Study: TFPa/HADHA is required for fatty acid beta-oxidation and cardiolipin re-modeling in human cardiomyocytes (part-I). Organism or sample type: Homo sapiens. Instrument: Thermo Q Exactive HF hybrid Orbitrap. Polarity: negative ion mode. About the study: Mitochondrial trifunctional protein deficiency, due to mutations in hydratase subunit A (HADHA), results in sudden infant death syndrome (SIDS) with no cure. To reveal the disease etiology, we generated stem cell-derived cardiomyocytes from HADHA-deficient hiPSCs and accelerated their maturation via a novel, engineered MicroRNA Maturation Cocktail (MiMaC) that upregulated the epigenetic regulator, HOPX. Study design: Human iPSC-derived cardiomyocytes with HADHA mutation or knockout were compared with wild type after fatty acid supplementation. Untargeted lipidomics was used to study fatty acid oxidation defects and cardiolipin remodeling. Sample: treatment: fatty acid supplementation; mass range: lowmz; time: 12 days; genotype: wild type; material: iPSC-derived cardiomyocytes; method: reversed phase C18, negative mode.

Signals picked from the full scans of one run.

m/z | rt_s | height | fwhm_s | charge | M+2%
131.0351 | 191 | 1.2e5 | 3 | - | -
127.0001 | 191 | 9.4e5 | 3 | - | -
212.0188 | 191 | 8.2e5 | 18 | - | -
141.0001 | 192 | 5.2e5 | 32 | - | -
119.9458 | 192 | 4.6e5 | 12 | - | -
212.9255 | 192 | 1.7e5 | 4 | - | -
116.9333 | 192 | 1.3e5 | 12 | - | -
403.3066 | 193 | 9.0e5 | 3 | 1 | -
477.3585 | 193 | 1.8e5 | 2 | - | -
232.9653 | 193 | 1.2e5 | 4 | - | -
127.0001 | 194 | 8.5e5 | 3 | - | -
435.3480 | 194 | 1.3e5 | 2 | - | -
212.0158 | 194 | 6.8e5 | 2 | - | -
212.1290 | 194 | 6.7e5 | 2 | 1 | -
208.3528 | 194 | 1.4e5 | 20 | - | -
215.8977 | 194 | 1.4e5 | 3 | - | -
115.9195 | 195 | 8.1e5 | 3 | - | -
111.0188 | 195 | 1.3e5 | 7 | - | -
243.9531 | 195 | 1.9e5 | 11 | - | -
739.4570 | 195 | 1.3e5 | 2 | - | -
143.9904 | 196 | 1.6e5 | 10 | - | -
212.0967 | 196 | 1.5e5 | 19 | - | -
239.0593 | 197 | 3.0e5 | 2 | - | -
165.0400 | 197 | 5.5e5 | 2 | - | -
314.0782 | 197 | 3.3e5 | 2 | - | -
315.0748 | 197 | 1.9e5 | 2 | - | -
212.9268 | 197 | 1.9e5 | 6 | - | -
655.1598 | 197 | 1.9e5 | 2 | - | -
121.0395 | 197 | 1.9e5 | 24 | - | -
297.0471 | 197 | 1.3e5 | 2 | - | -
178.0613 | 199 | 1.8e5 | 11 | - | -
241.2169 | 199 | 3.2e5 | 5 | - | -
316.1041 | 199 | 2.8e5 | 3 | - | -
493.3628 | 199 | 1.8e5 | 3 | - | -
298.1300 | 199 | 1.8e5 | 4 | - | -
134.0712 | 199 | 1.3e5 | 3 | - | -
146.0349 | 199 | 1.2e5 | 10 | - | -
276.8745 | 199 | 1.2e5 | 2 | - | -
383.1745 | 199 | 1.2e5 | 5 | - | -
123.0188 | 199 | 1.2e5 | 4 | - | -
419.3200 | 200 | 1.0e6 | 4 | 1 | -
331.2674 | 200 | 9.7e5 | 3 | 1 | -
244.0645 | 200 | 9.7e5 | 3 | - | -
112.9844 | 200 | 8.0e5 | 3 | - | -
230.0487 | 200 | 7.9e5 | 2 | - | -
358.1512 | 200 | 7.3e5 | 3 | 1 | -
104.9318 | 200 | 7.2e5 | 2 | - | -
184.0427 | 200 | 6.2e5 | 3 | - | -
405.3038 | 200 | 5.5e5 | 3 | 1 | -
202.9868 | 200 | 4.9e5 | 4 | - | -
571.1658 | 200 | 4.7e5 | 3 | 1 | -
344.1354 | 200 | 4.7e5 | 3 | 1 | -
103.2629 | 200 | 4.4e5 | 2 | - | -
227.2014 | 200 | 4.4e5 | 4 | 1 | -
615.5396 | 200 | 4.3e5 | 2 | 1 | -
188.9710 | 200 | 4.1e5 | 2 | - | -
235.8439 | 200 | 3.3e5 | 2 | - | -
134.0349 | 200 | 3.0e5 | 72 | - | -
104.8225 | 200 | 2.9e5 | 2 | - | -
587.5084 | 200 | 2.9e5 | 2 | - | -
365.2674 | 200 | 2.8e5 | 3 | - | -
103.3745 | 200 | 2.6e5 | 2 | - | -
127.0365 | 200 | 2.4e5 | 2 | - | -
276.9917 | 200 | 2.3e5 | 2 | - | -
236.0946 | 200 | 2.1e5 | 2 | - | -
418.3259 | 200 | 1.9e5 | 3 | - | -
302.0883 | 200 | 1.9e5 | 2 | - | -
235.8514 | 200 | 1.9e5 | 2 | - | -
174.9530 | 200 | 1.8e5 | 2 | - | -
105.0432 | 200 | 1.7e5 | 3 | - | -
262.9762 | 200 | 1.6e5 | 4 | - | -
166.0321 | 200 | 1.6e5 | 2 | - | -
337.2361 | 200 | 1.6e5 | 2 | - | -
171.1381 | 200 | 1.5e5 | 2 | - | -
137.0345 | 200 | 1.5e5 | 3 | - | -
323.2204 | 200 | 1.4e5 | 2 | - | -
309.2801 | 200 | 1.4e5 | 2 | - | -
291.0075 | 200 | 1.3e5 | 4 | - | -
103.2651 | 200 | 1.3e5 | 2 | - | -
339.2328 | 200 | 1.3e5 | 2 | - | -
199.1699 | 200 | 1.3e5 | 2 | - | -
270.9748 | 200 | 1.2e5 | 4 | - | -
297.2435 | 200 | 1.2e5 | 4 | - | -
220.9597 | 200 | 1.1e5 | 2 | - | -
293.1759 | 200 | 6.5e5 | 3 | 1 | -
118.0399 | 200 | 5.2e5 | 22 | - | -
351.2519 | 200 | 3.2e5 | 2 | - | -
212.0933 | 200 | 2.9e5 | 19 | - | -
987.4019 | 200 | 2.8e5 | 2 | 1 | -
389.2912 | 200 | 2.6e5 | 3 | - | -
416.2839 | 200 | 2.3e5 | 2 | - | -
258.2518 | 200 | 1.5e5 | 3 | - | -
528.4174 | 200 | 1.5e5 | 2 | - | -
583.3541 | 200 | 1.3e5 | 2 | - | -
445.3537 | 200 | 1.3e5 | 5 | - | -
269.2486 | 201 | 3.8e5 | 6 | 1 | -
286.1117 | 201 | 1.6e5 | 4 | - | -
253.2171 | 201 | 1.6e5 | 4 | - | -
303.2330 | 201 | 1.4e5 | 9 | - | -
630.3688 | 201 | 1.2e5 | 2 | - | -
